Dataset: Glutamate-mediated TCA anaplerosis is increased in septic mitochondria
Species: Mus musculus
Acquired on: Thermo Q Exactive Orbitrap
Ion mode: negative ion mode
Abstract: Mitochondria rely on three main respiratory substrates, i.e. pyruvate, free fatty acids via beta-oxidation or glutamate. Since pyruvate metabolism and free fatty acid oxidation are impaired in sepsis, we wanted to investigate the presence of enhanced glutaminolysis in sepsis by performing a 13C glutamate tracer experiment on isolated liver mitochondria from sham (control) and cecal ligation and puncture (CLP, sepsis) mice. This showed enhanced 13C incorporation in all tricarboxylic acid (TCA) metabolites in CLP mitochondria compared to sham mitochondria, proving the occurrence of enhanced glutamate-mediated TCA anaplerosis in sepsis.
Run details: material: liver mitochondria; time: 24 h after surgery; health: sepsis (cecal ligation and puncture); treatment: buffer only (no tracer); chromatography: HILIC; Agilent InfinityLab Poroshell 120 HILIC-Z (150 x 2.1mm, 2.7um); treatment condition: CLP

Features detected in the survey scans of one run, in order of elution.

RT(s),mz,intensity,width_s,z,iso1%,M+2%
1524,229.145,2.8e6,7,1,14,-
1524,343.261,6.5e5,8,1,19,-
1524,210.146,3.4e5,9,-,-,-
1524,311.149,2.3e5,8,-,-,-
1525,325.175,2.1e5,6,-,-,-
1526,243.172,2.4e6,8,1,13,-
1526,138.093,3.2e5,8,-,-,-
1527,311.199,4.4e6,8,1,18,1
1527,135.011,3.7e5,7,-,-,-
1527,254.177,2.2e5,7,-,-,-
1527,387.027,7.7e5,184,-,-,-
1527,334.020,3.4e5,6,1,14,-
1527,136.003,2.1e5,6,-,-,-
1528,165.979,1.1e6,6,1,9,11
1528,150.002,1.0e6,7,1,8,-
1528,268.193,6.1e5,9,1,18,-
1528,252.017,5.7e5,6,1,14,10
1529,298.203,3.2e6,7,1,15,-
1529,373.272,3.8e5,8,1,23,-
1529,380.207,2.2e5,6,-,-,-
1530,140.108,5.7e5,19,1,9,-
1530,215.130,2.9e5,33,-,-,-
1530,293.138,3.1e5,8,1,15,-
1531,236.097,2.9e6,7,1,10,-
1532,231.161,1.1e6,8,1,12,-
1532,173.119,9.2e5,10,1,9,-
1533,309.181,2.8e5,25,1,17,-
1533,280.193,6.7e5,9,1,14,-
1533,233.117,6.5e5,8,1,11,-
1533,213.150,2.8e5,9,-,-,-
1536,310.165,3.7e5,8,1,19,-
1536,110.976,3.6e6,48,-,-,-
1536,347.235,1.9e6,8,1,19,-
1536,158.119,1.3e6,9,1,9,-
1537,227.177,3.1e6,18,1,14,-
1537,239.141,7.6e5,6,1,12,-
1537,280.160,4.0e5,226,-,-,-
1537,209.096,3.6e5,7,-,-,-
1537,184.171,1.9e5,8,-,-,-
1539,258.172,2.1e5,8,-,-,-
1539,340.250,3.2e6,8,1,21,2
1540,253.145,5.5e5,7,1,17,-
1540,256.156,4.1e5,9,-,-,-
1541,209.155,2.6e5,6,-,-,-
1541,330.230,3.9e5,9,1,18,-
1541,415.319,2.7e5,8,1,30,-
1542,223.096,1.4e6,8,1,11,-
1543,141.092,3.6e6,9,1,9,-
1543,283.240,7.3e5,10,1,16,-
1543,294.245,2.0e5,7,1,21,-
1543,305.099,2.7e5,8,-,-,-
1544,367.298,9.8e5,11,1,22,-
1545,405.230,4.1e5,7,1,26,-
1545,297.256,1.8e5,10,-,-,-
1546,214.182,2.5e6,256,-,-,-
1546,239.177,2.3e6,7,1,14,-
1546,183.140,6.1e5,11,1,12,-
1546,166.088,2.9e5,7,-,-,-
1546,165.129,2.4e5,10,-,-,-
1546,268.229,2.3e5,8,-,-,-
1546,193.088,1.8e5,14,-,-,-
1546,455.314,1.8e5,8,-,-,-
1546,299.271,4.3e5,12,1,17,-
1546,285.219,1.9e5,11,-,-,-
1547,224.130,2.0e5,65,-,-,-
1547,224.024,1.9e5,215,-,-,-
1548,359.293,1.8e5,13,-,-,-
1548,284.188,5.2e5,9,1,17,-
1548,310.165,5.1e5,6,1,16,-
1548,131.072,2.1e5,9,-,-,-
1549,228.161,4.2e6,8,1,13,-
1549,185.119,3.9e5,7,-,-,-
1550,212.166,4.2e5,13,1,13,-
1552,380.207,4.9e5,6,1,24,-
1553,252.161,2.3e5,9,-,-,-
1553,277.146,4.5e5,6,-,-,-
1553,307.115,2.1e5,6,-,-,-
1554,143.108,4.2e6,8,1,8,-
1554,225.112,8.5e5,7,1,11,-
1554,304.066,4.1e5,6,1,20,-
1555,87.045,4.3e6,3,-,-,-
1555,193.091,8.3e5,6,1,8,-
1555,278.141,2.0e5,7,-,-,-
1556,293.188,7.4e5,9,1,19,-
1556,172.098,4.7e5,36,-,-,-
1556,281.224,4.3e5,9,1,20,-
1556,312.183,2.9e5,6,1,21,-
1556,252.198,2.4e5,8,-,-,-
1557,98.061,9.0e5,37,-,-,-
1557,323.110,4.5e5,175,-,-,-
1557,296.188,7.6e5,9,1,17,-
1557,143.021,2.1e5,216,-,-,-
1557,303.194,2.0e5,9,-,-,-
1560,305.083,4.0e5,12,1,17,-
1560,297.219,1.9e5,19,-,-,-
1561,371.256,2.6e5,12,-,-,-
1561,222.114,1.9e5,9,-,-,-
1561,322.165,2.6e6,6,1,17,-
1561,170.119,1.6e6,7,1,9,-
1561,404.168,7.5e5,6,1,19,-
1561,280.160,3.8e5,8,-,-,-
1561,300.219,2.3e5,8,-,-,-
1562,314.198,6.2e5,6,1,15,-
1563,188.112,3.3e5,6,-,-,-
1563,209.155,1.3e6,6,1,15,-
1563,253.145,1.1e6,6,1,14,-
1563,236.079,3.2e5,6,-,-,-
1563,335.149,2.2e5,6,-,-,-
1565,367.334,2.4e5,9,1,24,-
1565,279.161,3.1e5,6,-,-,-
1566,427.356,3.2e5,9,1,28,-
1567,257.188,2.5e5,14,-,-,-
1568,321.129,2.1e5,11,-,-,-
1568,342.302,3.1e5,8,-,-,-
1571,226.182,4.0e6,10,1,14,-
1571,286.203,1.6e6,10,1,17,-
1571,318.230,9.5e5,9,1,16,-
1571,294.185,4.2e5,9,1,19,-
1571,272.188,2.4e5,7,-,-,-
1571,339.230,4.3e5,6,1,16,-
1571,319.217,2.4e5,8,-,-,-
1571,359.256,2.4e5,13,1,22,-
1572,343.261,1.6e6,8,1,21,-
1572,283.240,8.5e5,9,1,20,-
1572,296.188,4.9e5,13,-,-,-
1573,286.167,2.6e5,6,-,-,-
1574,291.009,1.9e5,160,-,-,-
1575,252.074,5.4e5,6,-,-,-
1575,187.135,2.6e5,9,-,-,-
1575,145.087,2.8e6,8,1,9,-
1575,208.135,4.9e5,10,1,18,-
1576,230.177,3.4e6,15,1,14,-
1576,266.154,2.1e5,9,-,-,-
1577,380.207,7.8e5,6,1,18,-
1578,227.130,4.3e6,6,1,14,-
1578,183.140,1.4e6,6,1,12,-
1578,243.125,2.0e5,9,-,-,-
1578,213.150,6.4e5,10,1,13,-
1578,102.056,2.3e5,21,-,-,-
1580,241.050,4.6e5,6,-,-,-
1581,315.182,3.7e5,6,1,17,-
1581,363.230,2.1e5,6,-,-,-
1582,225.112,4.7e5,7,1,12,-
1583,143.108,2.4e6,8,1,9,-
1583,209.086,2.2e5,5,-,-,-
1583,282.208,9.6e5,13,1,18,-
1585,342.230,2.6e5,9,1,17,-
1585,371.256,4.7e5,8,1,24,-
1587,223.182,7.5e5,8,1,14,-
1587,192.140,2.8e5,13,-,-,-
1587,223.135,2.3e5,9,-,-,-
1587,279.209,1.5e6,8,1,16,-
1587,215.166,3.6e5,8,1,13,-
1587,251.214,2.3e5,12,-,-,-
1587,214.146,2.1e5,16,-,-,-
1588,242.177,1.7e6,6,1,13,-
1588,297.048,5.1e5,7,-,-,-
1588,337.287,2.8e5,9,1,22,-
1588,195.140,2.8e5,19,-,-,-
1588,243.172,2.7e5,13,-,-,-
1588,445.189,5.4e5,6,1,24,-
1589,301.113,2.4e5,5,-,-,-
1589,186.151,2.3e5,19,-,-,-
1590,281.224,3.4e6,8,1,17,1
1590,222.187,2.5e5,6,-,-,-
1591,393.350,1.9e5,11,-,-,-
1591,223.029,3.9e6,8,1,5,10
1591,224.029,5.6e5,8,-,-,-
1591,240.060,4.9e5,8,-,-,-
1592,239.061,3.0e6,8,1,7,10
1592,252.198,2.1e5,11,-,-,-
1592,128.108,4.9e5,11,-,-,-
1593,228.161,2.4e6,8,1,12,-
1593,296.188,7.6e5,8,-,-,-
1593,253.084,3.0e5,6,-,-,-
1594,310.204,6.3e5,7,1,19,-
1595,334.251,7.9e5,8,1,22,-
1595,415.319,2.6e5,12,1,23,-
1595,167.145,2.2e5,8,-,-,-
1597,342.266,8.1e5,8,-,-,-
1598,229.145,2.4e5,21,-,-,-
1599,243.161,2.2e6,6,1,13,-
1599,265.143,5.7e5,6,1,16,-
1599,343.269,2.2e5,8,-,-,-
1599,334.225,2.0e5,8,-,-,-
1599,225.150,2.0e5,12,-,-,-
1600,383.293,2.5e5,7,-,-,-
1600,380.207,2.2e6,6,1,19,-
1600,462.210,6.5e5,6,1,24,-
1601,187.135,1.2e6,9,1,11,-
1601,314.198,5.3e5,7,1,13,-
1602,295.204,5.6e5,9,1,19,-
1602,467.276,4.4e5,6,1,23,-
1602,270.245,3.6e5,14,1,15,-
1602,411.288,1.9e5,9,-,-,-
1605,155.108,2.0e5,6,-,-,-
1605,185.119,2.0e5,6,-,-,-
1606,223.021,2.7e6,210,-,-,-
1606,127.002,1.2e6,217,-,-,-
1606,207.140,5.8e5,6,1,18,-
